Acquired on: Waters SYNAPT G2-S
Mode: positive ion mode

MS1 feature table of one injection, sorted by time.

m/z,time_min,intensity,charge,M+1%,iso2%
446.268,13.27,2.8e2,-,-,-
124.025,13.27,2.0e2,-,-,-
129.102,13.27,1.7e2,-,-,-
274.178,13.27,2.3e2,-,-,-
308.706,13.27,2.0e2,-,-,-
256.963,13.28,1.5e2,-,-,-
492.281,13.28,2.4e2,-,-,-
365.209,13.28,1.6e2,-,-,-
301.677,13.28,1.4e2,-,-,-
279.092,13.29,2.3e2,-,-,-
99.979,13.29,1.3e2,-,-,-
205.164,13.30,1.7e2,-,-,-
492.289,13.31,1.4e2,-,-,-
477.262,13.31,1.4e2,-,-,-
199.179,13.32,1.3e2,-,-,-
229.048,13.33,1.3e2,-,-,-
129.102,13.34,1.9e2,-,-,-
492.276,13.36,1.7e2,-,-,-
157.975,13.37,2.9e2,-,-,-
448.254,13.37,2.0e2,-,-,-
205.162,13.37,1.6e2,-,-,-
194.117,13.38,1.6e2,-,-,-
125.108,13.38,2.1e2,-,-,-
59.061,13.39,1.9e2,-,-,-
331.212,13.42,1.7e2,-,-,-
240.233,13.43,1.7e2,-,-,-
153.139,13.43,1.4e2,-,-,-
514.293,13.43,1.4e2,-,-,-
325.210,13.43,2.0e2,-,-,-
159.970,13.43,1.5e2,-,-,-
171.113,13.44,2.2e2,-,-,-
448.246,13.44,2.2e2,-,-,-
170.129,13.44,2.8e2,-,-,-
240.231,13.45,1.9e2,-,-,-
150.112,13.46,2.0e2,-,-,-
448.254,13.46,1.9e2,-,-,-
325.210,13.47,1.8e2,-,-,-
447.270,13.47,1.8e2,-,-,-
180.977,13.47,1.3e2,-,-,-
187.126,13.47,1.3e2,-,-,-
139.123,13.48,2.7e2,-,-,-
477.263,13.49,1.5e2,-,-,-
205.161,13.50,1.7e2,-,-,-
199.181,13.50,2.1e2,-,-,-
150.112,13.50,2.1e2,-,-,-
492.277,13.50,1.7e2,-,-,-
262.981,13.50,1.3e2,-,-,-
388.176,13.51,1.6e2,-,-,-
98.962,13.51,2.2e2,-,-,-
171.113,13.51,1.6e2,-,-,-
325.213,13.51,1.5e2,-,-,-
534.253,13.52,1.3e2,-,-,-
194.116,13.52,1.9e2,-,-,-
331.213,13.52,2.1e2,-,-,-
129.103,13.53,2.8e2,-,-,-
125.107,13.54,1.3e2,-,-,-
477.262,13.55,2.1e2,-,-,-
301.283,13.55,1.7e2,-,-,-
159.969,13.55,1.5e2,-,-,-
274.177,13.55,1.4e2,-,-,-
171.149,13.57,2.4e2,-,-,-
114.948,13.57,1.6e2,-,-,-
432.208,13.57,1.8e2,-,-,-
170.132,13.58,1.3e2,-,-,-
256.963,13.58,2.3e2,-,-,-
492.284,13.59,2.5e2,-,-,-
279.089,13.59,1.6e2,-,-,-
155.975,13.59,2.4e2,-,-,-
347.163,13.60,1.4e2,-,-,-
199.180,13.61,1.5e2,-,-,-
365.211,13.61,1.4e2,-,-,-
240.232,13.61,2.0e2,-,-,-
331.217,13.61,1.7e2,-,-,-
279.093,13.62,2.2e2,-,-,-
171.148,13.65,2.0e2,-,-,-
291.140,13.66,1.6e2,-,-,-
150.112,13.68,2.3e2,-,-,-
125.108,13.68,1.4e2,-,-,-
301.283,13.69,1.7e2,-,-,-
279.093,13.69,2.5e2,-,-,-
240.233,13.69,1.6e2,-,-,-
167.154,13.71,2.2e2,-,-,-
139.123,13.71,1.9e2,-,-,-
125.109,13.71,1.5e2,-,-,-
448.255,13.72,1.3e2,-,-,-
170.129,13.73,2.1e2,-,-,-
129.103,13.74,1.4e2,-,-,-
447.246,13.75,1.6e2,-,-,-
513.308,13.75,1.5e2,-,-,-
491.282,13.77,1.4e2,-,-,-
279.094,13.77,2.1e2,-,-,-
240.231,13.77,1.3e2,-,-,-
171.149,13.77,2.2e2,-,-,-
150.112,13.78,1.5e2,-,-,-
446.272,13.80,2.2e2,-,-,-
139.124,13.80,1.9e2,-,-,-
279.093,13.83,2.2e2,-,-,-
446.262,13.87,2.4e2,-,-,-
129.102,13.87,1.9e2,-,-,-
448.255,13.88,1.9e2,-,-,-
139.123,13.88,3.0e2,-,-,-
157.974,13.88,2.7e2,-,-,-
147.011,13.88,1.8e2,-,-,-
463.247,13.88,1.3e2,-,-,-
492.279,13.88,1.8e2,-,-,-
256.964,13.89,1.5e2,-,-,-
331.213,13.90,2.0e2,-,-,-
301.284,13.90,1.8e2,-,-,-
325.210,13.90,1.6e2,-,-,-
448.253,13.90,2.9e2,-,-,-
125.107,13.91,1.4e2,-,-,-
194.117,13.92,2.4e2,-,-,-
477.260,13.92,1.5e2,-,-,-
492.280,13.94,1.5e2,-,-,-
171.149,13.95,2.3e2,-,-,-
230.248,13.95,1.4e2,-,-,-
171.112,13.95,1.8e2,-,-,-
331.715,13.95,1.4e2,-,-,-
157.977,13.96,1.6e2,-,-,-
150.112,13.97,1.7e2,-,-,-
194.114,13.97,1.3e2,-,-,-
194.119,13.97,1.5e2,-,-,-
256.963,13.97,1.4e2,-,-,-
139.123,13.99,2.6e2,-,-,-
301.282,13.99,1.8e2,-,-,-
205.162,13.99,1.8e2,-,-,-
155.973,14.00,2.2e2,-,-,-
448.257,14.00,2.1e2,-,-,-
421.235,14.01,1.7e2,-,-,-
256.966,14.01,1.9e2,-,-,-
240.232,14.02,2.4e2,-,-,-
194.116,14.02,2.2e2,-,-,-
463.243,14.02,1.5e2,-,-,-
256.963,14.04,2.2e2,-,-,-
124.024,14.05,1.3e2,-,-,-
139.123,14.05,2.6e2,-,-,-
279.091,14.06,2.4e2,-,-,-
492.285,14.06,1.9e2,-,-,-
155.974,14.08,2.0e2,-,-,-
194.119,14.08,1.7e2,-,-,-
111.093,14.09,2.2e2,-,-,-
125.106,14.09,1.7e2,-,-,-
492.281,14.10,2.2e2,-,-,-
175.626,14.11,1.7e2,-,-,-
503.281,14.11,1.4e2,-,-,-
171.149,14.12,2.6e2,-,-,-
301.284,14.13,1.8e2,-,-,-
786.229,14.13,1.5e2,-,-,-
448.255,14.13,2.5e2,-,-,-
240.232,14.14,2.3e2,-,-,-
513.310,14.14,2.1e2,-,-,-
492.281,14.14,1.8e2,-,-,-
325.212,14.15,1.8e2,-,-,-
59.061,14.15,1.8e2,-,-,-
229.048,14.15,2.1e2,-,-,-
448.252,14.16,2.0e2,-,-,-
171.112,14.17,1.4e2,-,-,-
129.103,14.18,1.8e2,-,-,-
194.117,14.18,1.4e2,-,-,-
205.161,14.18,1.3e2,-,-,-
150.111,14.19,2.8e2,-,-,-
279.092,14.19,1.9e2,-,-,-
558.318,14.20,1.5e2,-,-,-
463.248,14.21,1.5e2,-,-,-
194.118,14.22,1.9e2,-,-,-
331.214,14.22,2.1e2,-,-,-
513.309,14.23,1.5e2,-,-,-
150.114,14.23,2.1e2,-,-,-
175.985,14.23,1.4e2,-,-,-
448.254,14.24,1.8e2,-,-,-
301.287,14.24,1.6e2,-,-,-
59.061,14.24,1.6e2,-,-,-
279.094,14.25,2.9e2,-,-,-
446.263,14.25,2.0e2,-,-,-
171.148,14.25,2.8e2,-,-,-
157.975,14.26,2.7e2,-,-,-
175.625,14.26,1.5e2,-,-,-
171.113,14.26,1.5e2,-,-,-
388.176,14.31,1.6e2,-,-,-
492.276,14.31,1.6e2,-,-,-
301.286,14.31,1.6e2,-,-,-
421.236,14.31,1.7e2,-,-,-
149.022,14.31,1.7e2,-,-,-
155.972,14.32,1.6e2,-,-,-
139.123,14.32,2.4e2,-,-,-
325.212,14.32,2.5e2,-,-,-
158.014,14.33,2.7e2,-,-,-
448.251,14.33,1.5e2,-,-,-
187.125,14.33,1.8e2,-,-,-
331.214,14.33,2.7e2,2,63,-
256.964,14.35,2.6e2,-,-,-
159.970,14.37,1.6e2,-,-,-
492.282,14.38,2.2e2,-,-,-
175.626,14.38,1.6e2,-,-,-
157.974,14.38,2.3e2,-,-,-
194.117,14.38,1.8e2,-,-,-
421.236,14.39,1.4e2,-,-,-
391.199,14.39,1.6e2,-,-,-
205.164,14.39,2.5e2,-,-,-
199.179,14.39,1.6e2,-,-,-
